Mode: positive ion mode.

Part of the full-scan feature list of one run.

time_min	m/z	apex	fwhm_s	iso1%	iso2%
12.94	166.994	5.9e0	2	-	-
12.94	109.975	5.1e0	6	-	-
12.94	303.885	4.1e0	4	-	-
12.94	111.484	2.0e0	4	-	-
12.95	128.956	2.0e1	8	-	-
12.95	117.963	1.3e1	5	-	-
12.95	341.263	8.1e0	14	-	-
12.95	771.484	4.1e0	7	-	-
12.96	163.995	1.1e1	3	-	-
12.96	126.963	5.2e0	7	-	-
12.96	111.782	3.0e0	7	-	-
12.96	386.284	2.0e0	3	-	-
12.96	678.478	2.0e0	5	-	-
12.98	223.990	2.9e1	5	-	-
12.98	140.962	2.0e1	7	-	-
12.98	272.878	6.3e0	3	-	-
12.99	110.517	6.1e0	5	-	-
12.99	153.000	4.1e0	5	-	-
13.00	313.913	9.1e0	5	-	-
13.00	111.918	3.0e0	3	-	-
13.01	115.967	2.8e1	28	-	-
13.01	114.014	7.1e0	4	-	-
13.01	108.023	5.1e0	2	-	-
13.01	109.021	4.1e0	4	-	-
13.01	102.006	3.0e0	5	-	-
13.01	124.955	8.5e0	4	-	-
13.01	113.521	6.1e0	6	-	-
13.02	241.881	2.5e1	5	-	-
13.03	112.076	4.1e0	3	-	-
13.04	142.994	1.6e1	4	-	-
13.04	256.911	1.2e1	3	-	-
13.04	149.989	6.5e0	9	-	-
13.04	109.971	6.1e0	5	-	-
13.04	239.901	5.1e0	6	-	-
13.04	111.782	3.0e0	7	-	-
13.05	100.013	1.5e1	9	-	-
13.05	570.464	5.1e0	4	-	-
13.05	130.013	3.0e0	8	-	-
13.06	101.509	1.1e1	8	-	-
13.06	315.892	3.3e0	7	-	-
13.06	154.977	3.4e1	3	-	-
13.06	239.893	7.1e0	4	-	-
13.06	267.887	3.0e0	7	-	-
13.07	242.894	1.0e1	5	-	-
13.07	159.966	7.1e0	5	-	-
13.07	169.980	6.8e0	4	-	-
13.07	140.468	3.0e0	7	-	-
13.08	125.968	1.9e1	10	-	-
13.08	306.902	7.1e0	4	-	-
13.08	283.923	3.0e0	3	-	-
13.09	114.018	9.1e0	3	-	-
13.09	531.398	6.1e0	6	-	-
13.10	159.973	7.6e0	3	-	-
13.10	634.490	5.1e0	3	-	-
13.11	243.890	3.2e1	6	-	-
13.11	145.956	2.3e1	6	-	-
13.11	553.421	4.1e0	6	-	-
13.11	113.064	3.0e0	4	-	-
13.11	595.360	3.0e0	4	-	-
13.12	341.277	8.1e0	5	-	-
13.12	153.959	9.1e0	3	-	-
13.13	140.996	2.8e1	8	-	-
13.13	337.281	2.0e1	4	-	-
13.14	101.505	1.1e1	11	-	-
13.14	109.967	4.1e0	4	-	-
13.14	102.037	4.1e0	4	-	-
13.14	112.889	3.0e0	3	-	-
13.15	140.957	1.5e1	5	-	-
13.15	178.996	7.1e0	5	-	-
13.15	146.979	7.1e0	6	-	-
13.15	430.319	3.0e0	2	-	-
13.15	152.993	3.0e0	3	-	-
13.16	165.988	2.4e1	8	-	-
13.16	126.977	7.1e0	3	-	-
13.17	243.886	3.0e1	6	-	-
13.17	245.882	1.1e1	7	-	-
13.17	178.990	1.1e1	6	-	-
13.17	487.351	1.0e1	4	-	-
13.17	526.444	6.1e0	6	-	-
13.17	457.229	5.1e0	4	-	-
13.17	215.887	3.2e0	6	-	-
13.18	101.011	1.4e1	4	-	-
13.18	153.963	1.2e1	6	-	-
13.18	141.957	3.3e1	5	-	-
13.18	158.005	7.1e0	4	-	-
13.18	102.508	3.0e0	6	-	-
13.20	154.968	2.5e1	3	-	-
13.21	144.982	1.3e1	3	-	-
13.21	110.521	7.1e0	4	-	-
13.21	124.964	6.1e0	4	-	-
13.21	141.463	4.1e0	4	-	-
13.22	111.118	3.0e0	5	-	-
13.23	223.990	2.5e1	9	-	-
13.23	337.282	1.8e1	6	-	-
13.23	167.987	6.1e0	4	-	-
13.23	188.981	6.1e0	4	-	-
13.23	571.452	5.1e0	3	-	-
13.23	102.030	4.1e0	6	-	-
13.24	101.068	1.1e1	5	-	-
13.24	113.513	5.1e0	3	-	-
13.25	241.891	3.2e1	6	-	-
13.25	100.012	1.6e1	11	-	-
13.26	165.985	2.1e1	3	-	-
13.26	112.965	9.6e0	8	-	-
13.26	302.971	8.1e0	3	-	-
13.26	217.879	3.0e0	3	-	-
13.26	308.893	3.0e0	3	-	-
13.27	114.971	4.1e0	4	-	-
13.28	256.912	1.3e1	6	-	-
13.28	146.975	6.1e0	5	-	-
13.28	580.214	5.1e0	4	-	-
13.28	105.955	3.0e0	3	-	-
13.28	493.246	3.0e0	3	-	-
13.28	447.254	2.4e1	5	-	-
13.28	270.095	1.3e1	3	-	-
13.28	192.999	2.0e0	5	-	-
13.29	102.093	6.1e0	6	-	-
13.30	243.886	3.0e1	3	-	-
13.30	114.016	6.7e0	3	-	-
13.30	108.024	4.8e0	4	-	-
13.31	241.886	3.4e1	3	-	-
13.31	113.965	3.1e1	9	-	-
13.31	487.360	7.1e0	4	-	-
13.32	290.621	1.1e1	6	-	-
13.32	570.474	5.1e0	7	-	-
13.32	573.209	2.0e0	3	-	-
13.33	256.917	1.0e1	6	-	-
13.33	448.256	8.9e0	4	-	-
13.33	119.966	3.0e0	4	-	-
13.34	313.914	1.1e1	5	-	-
13.34	102.127	7.5e0	6	-	-
13.34	171.990	3.0e0	4	-	-
13.35	158.963	3.2e1	5	-	-
13.35	140.956	1.0e1	2	-	-
13.35	487.360	7.1e0	4	-	-
13.36	441.823	3.0e0	4	-	-
13.37	483.274	1.7e1	6	-	-
13.38	169.981	9.1e0	3	-	-
13.39	539.208	2.2e1	6	-	-
13.39	149.990	6.1e0	4	-	-
13.39	539.194	2.4e1	6	-	-
13.39	153.954	7.6e0	3	-	-
13.41	110.020	3.4e1	32	-	-
13.41	337.267	1.1e1	4	-	-
13.42	165.984	2.1e1	6	-	-
13.43	541.182	1.2e1	5	-	-
13.43	114.976	3.0e0	6	-	-
13.44	112.519	3.2e1	31	-	-
13.44	142.994	2.0e1	8	-	-
13.44	154.967	1.7e1	4	-	-
13.44	101.011	1.0e1	4	-	-
13.44	178.996	8.1e0	4	-	-
13.44	109.516	4.1e0	3	-	-
13.45	113.967	2.8e1	14	-	-
13.45	128.953	1.3e1	4	-	-
13.45	256.917	1.6e1	6	-	-
13.45	487.352	1.1e1	5	-	-
13.46	115.968	2.9e1	11	-	-
13.46	156.986	1.3e1	3	-	-
13.48	484.261	6.1e0	4	-	-
13.48	102.133	5.1e0	4	-	-
13.49	153.960	1.1e1	11	-	-
13.49	125.966	1.0e1	6	-	-
13.49	340.363	3.0e0	4	-	-
13.50	465.267	2.7e1	3	-	-
13.50	165.988	2.1e1	12	-	-
13.50	100.013	2.0e1	31	-	-
13.50	160.984	5.1e0	4	-	-
13.50	102.087	4.1e0	3	-	-
13.50	243.890	3.6e1	3	-	-
13.51	539.185	2.1e1	6	-	-
13.51	138.984	1.6e1	6	-	-
13.52	447.254	3.2e1	4	-	-
13.52	142.990	2.0e1	4	-	-
13.52	111.976	8.5e0	7	-	-
13.52	244.880	7.3e0	3	-	-
13.52	354.929	7.1e0	4	-	-
13.53	639.147	9.1e0	3	-	-
13.53	153.967	9.1e0	6	-	-
13.53	149.986	7.1e0	6	-	-
13.53	430.759	2.0e0	5	-	-
13.54	114.017	1.3e1	7	-	-
13.55	337.280	1.9e1	5	-	-
13.55	145.956	1.7e1	3	-	-
13.56	483.287	1.7e1	5	-	-
13.56	286.913	6.1e0	3	-	-
13.56	245.887	1.9e1	9	-	-
13.56	108.960	7.1e0	6	-	-
13.56	236.941	3.0e0	4	-	-
13.57	154.970	2.1e1	7	-	-
13.57	138.973	1.2e1	6	-	-
13.57	290.602	9.1e0	4	-	-
13.57	536.183	7.1e0	6	-	-
13.58	128.952	1.3e1	5	-	-
13.58	101.966	5.1e0	7	-	-
13.58	187.987	5.1e0	3	-	-
13.59	178.991	7.1e0	4	-	-
13.60	163.998	8.1e0	4	-	-
13.61	165.990	2.1e1	7	-	-
13.61	144.981	1.5e1	3	-	-
